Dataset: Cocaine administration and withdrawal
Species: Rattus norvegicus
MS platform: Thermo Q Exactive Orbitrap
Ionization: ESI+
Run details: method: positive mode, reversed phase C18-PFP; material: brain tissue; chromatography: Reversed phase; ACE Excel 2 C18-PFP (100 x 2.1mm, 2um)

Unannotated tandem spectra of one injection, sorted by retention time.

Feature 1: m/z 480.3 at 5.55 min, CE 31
strong (>30%): 462.1 339.3
medium (5-30%): 419.1
weak (<5%): 308.4 265.3

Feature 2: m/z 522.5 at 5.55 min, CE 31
strong (>30%): 504.4 184.1
medium (5-30%): 505.3
weak (<5%): 289.0

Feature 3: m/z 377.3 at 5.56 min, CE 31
strong (>30%): 360.3 359.1 345.5 332.0 208.8
medium (5-30%): 334.6 333.2 312.8 305.5 304.2 296.0 286.3 270.2 267.2 264.6 260.1 251.1 225.4 215.6 205.4 176.4 140.4

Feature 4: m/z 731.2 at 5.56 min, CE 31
strong (>30%): 729.4 713.5 712.6 699.6 697.6 685.6 656.4 655.5 641.4 585.4 354.4 353.3
medium (5-30%): 714.6 711.5 703.5 686.6 674.8 657.6 643.6 642.5 355.4 326.3

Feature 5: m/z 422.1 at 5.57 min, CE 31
strong (>30%): 405.3 313.3
medium (5-30%): 404.6 403.4 391.2 390.4 389.3 377.3 333.2 321.0 295.3 215.3 211.0 163.3
weak (<5%): 387.4 363.3 349.2 337.3 322.4 243.2 223.3 201.2

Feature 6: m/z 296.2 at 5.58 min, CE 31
strong (>30%): 279.2
medium (5-30%): 261.3 243.3
weak (<5%): 277.3 237.2 223.2 209.3 197.2 195.1 183.1 181.2 179.1 169.2 165.2 151.1 137.3 123.0 109.1 95.0

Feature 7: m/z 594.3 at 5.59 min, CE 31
strong (>30%): 577.1 288.9
medium (5-30%): 576.5 562.4 561.4 504.9 433.0 361.0 360.4 288.2 216.6
weak (<5%): 575.7 563.5 560.6 559.4 503.9 449.5 432.2 431.1 309.3 301.2 215.7

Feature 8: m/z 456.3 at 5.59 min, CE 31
strong (>30%): 439.1

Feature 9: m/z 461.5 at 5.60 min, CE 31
strong (>30%): 337.3
medium (5-30%): 405.3 338.2 198.2
weak (<5%): 461.4 443.4 442.4 429.3 428.2 427.2 406.4 379.3 339.4 317.2 263.3 245.2 223.2 180.0

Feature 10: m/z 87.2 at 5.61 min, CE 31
strong (>30%): 69.2 55.0
medium (5-30%): 57.2
weak (<5%): 87.2 59.1

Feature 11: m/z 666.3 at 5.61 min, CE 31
strong (>30%): 649.0 432.9 289.0
medium (5-30%): 577.1 505.0 504.3 431.3 360.8 288.3 216.7
weak (<5%): 647.4 635.6 576.5 575.8 503.2 432.0 430.6 429.9 399.3 359.9 287.3 215.4

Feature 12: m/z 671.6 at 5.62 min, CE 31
strong (>30%): 653.9 653.1 652.2 599.6 582.5 558.5 415.5 367.3 343.4
medium (5-30%): 658.7 640.7 639.2 620.4 598.0 555.6 543.4 501.4 435.7 399.5 388.5 289.9 237.3

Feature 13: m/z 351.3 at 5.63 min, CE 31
strong (>30%): 333.2 319.0 304.2 171.3
medium (5-30%): 351.5 336.1 334.5 332.5 331.1 323.1 321.2 320.2 292.3 291.0 253.2 223.0 222.0 183.1 179.2 156.9 149.3 109.2

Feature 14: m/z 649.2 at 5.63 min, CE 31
strong (>30%): 647.6 630.3 395.3 344.3 343.2
medium (5-30%): 649.6 631.3 618.5 616.7 607.7 605.3 602.5 588.7 574.6 573.3 518.3 448.5 446.9 387.4 385.2 373.5 321.1

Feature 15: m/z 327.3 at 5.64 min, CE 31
strong (>30%): 309.3 308.4 307.3 295.1 271.1 267.3 253.2
medium (5-30%): 299.4 296.1 291.3 284.1 275.8 213.1 203.1 201.1 199.1 193.3 177.2 170.2 159.2 135.2 133.3

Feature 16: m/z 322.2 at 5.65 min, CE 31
strong (>30%): 305.2
medium (5-30%): 287.3 269.3 221.1 207.1
weak (<5%): 259.2 245.3 235.2 223.2 203.2 193.3 191.2 181.2 177.2 175.1 167.1 163.2 161.2 149.2 137.2 135.2 121.2

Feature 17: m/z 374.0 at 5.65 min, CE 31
strong (>30%): 374.1 357.5 356.9 355.2 343.1 341.1 331.3 328.9 327.2 315.2 305.1 299.2 275.2 263.3
medium (5-30%): 359.2 347.2 341.9 328.1 323.4 300.5 287.5 277.2

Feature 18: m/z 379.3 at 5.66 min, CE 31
strong (>30%): 361.0 346.2
medium (5-30%): 362.5 361.9 351.6 347.2 329.4 288.8 240.0 216.8 167.4 144.8
weak (<5%): 310.4 307.1 306.3 294.2 280.0 265.2 239.1 216.0 165.0 139.0

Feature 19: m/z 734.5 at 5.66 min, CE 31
strong (>30%): 716.5 715.5 702.6 701.5 589.4
medium (5-30%): 703.5 690.6 689.5 688.6 687.2 683.7 661.6 645.5 617.6 615.6 602.7 591.6 560.2 556.3 451.5 355.4 349.1

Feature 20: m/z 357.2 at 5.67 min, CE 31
strong (>30%): 339.2 283.1 265.2 247.3
weak (<5%): 340.2 325.2 324.2 296.9 227.1 213.1 199.1 185.1 177.2 171.3 165.1 163.2 157.1 151.3 149.1 135.1 123.1 121.1

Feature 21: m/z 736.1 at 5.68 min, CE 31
strong (>30%): 718.6 662.5 595.5 367.3
medium (5-30%): 735.8 734.6 719.4 717.3 716.3 704.4 703.5 693.6 692.0 689.9 675.0 663.6 661.4 647.6 563.4 452.8 353.3 351.2

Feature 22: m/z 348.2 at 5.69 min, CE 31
strong (>30%): 331.4
medium (5-30%): 313.3 289.2 261.2 249.3 247.2 235.2 223.2 221.1 211.2 207.1 203.2 195.1 189.1 175.2 163.2 161.1 159.3 147.2 135.2 133.2 121.2

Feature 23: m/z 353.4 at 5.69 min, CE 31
strong (>30%): 335.4 334.8 321.3 311.2 235.4 231.2
medium (5-30%): 323.5 322.2 286.3 243.2 223.2 218.2 217.2 216.3 199.2 195.4 189.1 183.1 179.2 177.2 158.4 107.1

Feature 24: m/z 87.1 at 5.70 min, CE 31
strong (>30%): 69.1 55.0
medium (5-30%): 57.1
weak (<5%): 87.2 59.1

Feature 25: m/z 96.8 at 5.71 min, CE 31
strong (>30%): 69.1 55.2

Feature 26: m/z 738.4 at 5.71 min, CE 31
strong (>30%): 721.1 504.9 432.9 360.8 289.1 288.5
medium (5-30%): 720.4 695.3 649.0 577.0 576.3 503.8 431.9
weak (<5%): 719.6 718.7 647.9 597.5 596.4 595.4 575.5 359.9 216.8

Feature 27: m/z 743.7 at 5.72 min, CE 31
strong (>30%): 725.3 711.5 683.0 569.4 434.7
medium (5-30%): 727.8 716.9 712.6 708.4 699.2 693.7 683.9 680.8 675.7 666.4 661.3 639.5 606.9 601.4 535.3 500.1 290.8

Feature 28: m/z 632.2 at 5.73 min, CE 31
strong (>30%): 615.7 614.9 613.6 601.7 600.5 599.3 575.0 571.4 556.7 383.3 381.1 375.2 341.4 327.3 263.3
medium (5-30%): 616.8 612.4 587.7 573.4 561.4 557.6 429.2

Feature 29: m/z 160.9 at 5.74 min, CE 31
strong (>30%): 129.0
medium (5-30%): 143.1 142.0 133.1 128.0 119.2 117.2
weak (<5%): 144.1 132.1 130.1 118.2 115.1 114.2 113.5 105.2 101.1 91.1 86.2

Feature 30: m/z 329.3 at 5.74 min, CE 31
strong (>30%): 329.3 327.3 311.3 297.1 293.2 283.1 259.3 257.2 255.0 247.2 245.3 233.2
medium (5-30%): 325.4 229.1 227.3 219.1 204.2 199.1 193.1 191.1 189.1 175.0
